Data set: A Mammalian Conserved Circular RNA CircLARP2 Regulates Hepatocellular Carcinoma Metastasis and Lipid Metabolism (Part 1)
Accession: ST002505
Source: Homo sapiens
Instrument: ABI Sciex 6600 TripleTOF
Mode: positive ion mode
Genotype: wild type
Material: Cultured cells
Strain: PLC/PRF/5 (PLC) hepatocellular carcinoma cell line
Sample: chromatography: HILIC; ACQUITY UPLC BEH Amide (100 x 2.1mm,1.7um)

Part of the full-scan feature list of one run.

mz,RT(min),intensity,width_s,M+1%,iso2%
517.476,16.39,1.6e6,3,-,-
467.314,16.40,1.2e7,6,36,-
399.252,16.40,9.9e6,5,28,-
845.679,16.40,8.9e6,6,57,28
523.377,16.40,8.3e6,5,34,-
237.112,16.40,8.0e6,7,-,-
263.127,16.40,7.6e6,4,-,-
441.299,16.40,7.6e6,6,29,-
455.315,16.40,7.3e6,6,37,-
331.190,16.40,6.3e6,6,24,-
373.237,16.40,4.8e6,6,32,-
807.626,16.40,4.4e6,7,67,-
507.346,16.40,4.2e6,5,32,-
477.444,16.40,4.0e6,5,41,-
387.252,16.40,4.0e6,6,32,-
685.517,16.40,3.9e6,6,-,-
795.627,16.40,3.8e6,7,76,-
327.304,16.40,3.4e6,5,-,-
481.330,16.40,3.1e6,6,38,-
439.283,16.40,3.0e6,5,-,-
495.346,16.40,3.0e6,6,-,-
217.194,16.40,2.8e6,5,-,-
589.424,16.40,2.7e6,6,-,-
319.189,16.40,2.7e6,7,-,-
259.241,16.40,2.6e6,7,-,-
427.283,16.40,2.5e6,4,-,-
245.116,16.40,2.2e6,4,-,-
223.096,16.40,2.2e6,7,-,-
381.350,16.40,2.2e6,5,-,-
793.612,16.40,2.1e6,4,-,-
381.241,16.40,2.0e6,6,-,-
367.335,16.40,2.0e6,6,-,-
725.549,16.40,1.9e6,6,-,-
211.096,16.40,1.8e6,6,-,-
313.288,16.40,1.8e6,6,-,-
590.427,16.40,1.8e6,3,-,-
789.618,16.40,1.8e6,59,-,-
353.319,16.40,1.8e6,5,-,-
275.127,16.40,1.7e6,4,-,-
215.179,16.40,1.6e6,8,-,-
781.611,16.41,1.9e7,6,57,20
671.502,16.41,1.7e7,6,47,15
713.548,16.41,1.6e7,6,54,17
603.439,16.41,1.6e7,6,52,15
645.486,16.41,1.1e7,6,52,15
739.564,16.41,1.1e7,6,57,21
509.362,16.41,1.0e7,6,31,-
727.564,16.41,9.5e6,6,51,24
659.502,16.41,8.3e6,6,50,20
767.596,16.41,7.0e6,5,66,-
667.616,16.41,6.6e6,5,68,-
968.766,16.41,6.0e6,6,64,-
831.662,16.41,5.8e6,5,61,31
545.507,16.41,4.5e6,6,51,-
219.101,16.41,3.7e6,5,-,-
753.579,16.41,3.6e6,5,65,-
758.736,16.41,3.6e6,6,66,-
776.747,16.41,3.5e6,7,41,-
617.455,16.41,3.3e6,7,-,-
521.361,16.41,3.0e6,6,-,-
453.299,16.41,2.6e6,4,-,-
205.085,16.41,2.5e6,5,-,-
235.096,16.41,2.5e6,5,-,-
203.179,16.41,2.4e6,6,-,-
285.257,16.41,2.2e6,5,-,-
339.304,16.41,1.9e6,5,-,-
245.226,16.41,1.8e6,6,-,-
367.226,16.41,1.8e6,5,-,-
231.210,16.41,1.6e6,5,-,-
385.236,16.41,1.6e6,4,-,-
287.163,16.41,1.6e6,5,-,-
231.101,16.42,3.5e6,7,-,-
937.781,16.42,3.1e6,7,-,-
563.408,16.42,2.6e6,6,-,-
744.588,16.42,2.3e6,7,-,-
814.686,16.42,1.7e6,57,-,-
550.490,16.44,1.2e7,11,-,-
740.674,16.44,1.2e7,6,50,14
495.440,16.44,8.6e6,7,41,-
784.752,16.44,2.8e6,7,66,-
1047.881,16.44,2.2e6,14,-,-
467.408,16.45,5.4e6,6,36,-
771.645,16.45,2.5e6,6,-,-
1465.939,16.45,2.3e6,7,83,-
918.752,16.45,2.2e6,17,76,-
1202.332,16.45,1.8e6,7,-,-
521.455,16.46,2.3e7,8,41,-
493.424,16.46,1.1e7,7,28,-
369.351,16.46,6.9e6,8,37,-
664.695,16.46,2.6e6,5,56,-
1203.333,16.46,2.3e6,7,106,100
906.753,16.46,2.1e6,5,-,-
761.586,16.48,7.9e6,60,-,-
797.661,16.49,3.7e6,11,55,-
876.799,16.49,1.9e6,8,-,-
718.815,16.49,1.8e6,3,64,-
1475.985,16.51,1.4e7,9,100,58
983.849,16.51,5.3e6,7,69,-
802.705,16.51,3.4e6,6,53,60
599.502,16.52,1.2e7,11,43,-
1499.065,16.52,1.0e7,10,86,53
519.440,16.52,6.0e6,10,37,-
971.848,16.52,5.5e6,8,63,22
786.599,16.52,5.3e6,59,-,-
1009.865,16.52,3.8e6,9,77,29
1035.881,16.52,2.6e6,11,60,-
688.695,16.52,2.4e6,7,39,-
830.722,16.52,1.9e6,20,56,-
1073.896,16.52,1.8e6,12,-,-
627.533,16.55,8.6e6,10,46,-
1097.895,16.55,1.6e6,7,79,-
1433.019,16.57,2.5e7,7,87,46
1389.977,16.57,1.0e7,7,96,46
561.486,16.57,8.6e6,6,-,-
1408.007,16.57,6.3e6,7,54,17
1481.030,16.57,5.2e6,8,-,-
823.677,16.57,3.9e6,12,53,20
694.612,16.57,2.4e6,6,40,-
1363.962,16.57,2.0e6,7,88,45
1437.973,16.58,1.3e7,8,77,50
970.784,16.58,6.7e6,5,73,-
998.814,16.58,5.6e6,5,72,-
1497.050,16.58,5.0e6,7,88,-
944.768,16.58,4.6e6,5,64,-
1411.958,16.58,3.6e6,9,93,-
862.705,16.58,3.4e6,5,-,-
564.506,16.58,3.0e6,11,20,-
997.802,16.58,2.5e6,5,-,-
996.799,16.58,2.5e6,5,-,-
722.643,16.58,2.4e6,6,61,-
1024.829,16.58,1.9e6,12,-,-
1502.001,16.58,1.7e6,7,86,-
972.797,16.60,5.2e6,6,-,-
587.502,16.60,3.2e6,10,-,-
1042.838,16.60,2.6e6,8,77,21
545.455,16.60,1.9e6,16,-,-
1442.009,16.61,1.9e7,9,93,42
1460.040,16.61,1.1e7,9,96,71
1487.065,16.61,3.2e6,11,97,-
615.533,16.61,2.3e6,11,-,-
520.508,16.63,1.1e7,6,38,-
1463.987,16.63,7.7e6,7,87,-
264.268,16.63,2.7e6,7,23,-
856.737,16.63,2.1e6,12,59,-
844.737,16.64,2.6e7,22,62,-
849.693,16.64,2.9e6,8,68,-
763.598,16.64,2.2e6,5,46,-
744.649,16.64,2.2e6,5,-,-
868.737,16.66,1.4e7,5,63,-
369.351,16.66,1.1e7,9,30,-
786.674,16.66,8.4e6,5,55,22
899.709,16.66,5.2e6,5,57,24
778.763,16.66,3.5e6,5,57,-
518.492,16.66,2.6e6,7,33,-
1468.028,16.66,2.1e6,7,-,-
758.642,16.66,1.7e6,7,-,-
588.506,16.66,1.6e6,10,-,-
804.778,16.67,7.2e6,6,60,16
925.725,16.67,3.6e6,4,49,-
621.486,16.67,2.5e6,7,56,-
373.273,16.67,2.4e6,4,25,-
649.517,16.67,2.1e6,14,56,-
877.726,16.67,2.1e6,6,74,-
546.523,16.67,2.0e6,7,-,-
1485.050,16.67,1.9e6,9,81,-
903.742,16.67,1.8e6,9,68,-
785.660,16.67,1.7e6,7,-,-
780.706,16.69,1.8e7,7,60,25
754.690,16.69,3.6e6,7,52,-
811.676,16.69,2.0e6,9,71,-
1022.815,16.69,1.7e6,5,-,-
535.471,16.70,6.9e6,9,37,-
1473.964,16.70,2.0e6,4,-,-
1425.973,16.71,2.1e7,10,86,-
1399.959,16.71,5.9e6,11,89,-
562.490,16.71,3.8e6,10,-,-
507.440,16.71,3.2e6,7,40,-
1276.350,16.71,2.2e6,6,93,101
509.456,16.71,1.9e6,10,-,-
1351.961,16.71,1.7e6,7,86,-
1049.896,16.73,2.4e7,9,69,25
1377.977,16.73,1.9e7,8,91,42
997.864,16.73,1.5e7,6,61,27
1395.004,16.73,1.3e7,9,91,44
561.556,16.73,6.6e6,5,42,-
752.747,16.73,1.9e6,6,54,-
860.768,16.74,2.1e7,10,57,-
946.784,16.74,2.0e7,8,75,-
882.755,16.74,3.0e6,19,-,-
787.603,16.74,2.6e6,14,-,-
733.555,16.74,2.2e6,27,-,-
580.527,16.74,2.0e6,6,-,-
974.814,16.75,1.1e7,9,68,-
746.604,16.75,3.2e6,56,-,-
1467.957,16.75,2.2e6,7,-,-
533.455,16.75,2.2e6,9,50,-
1501.081,16.77,1.6e7,7,92,47
1075.912,16.77,7.4e6,10,81,35
1468.956,16.80,1.6e6,9,-,-
1478.000,16.81,1.7e7,8,102,62
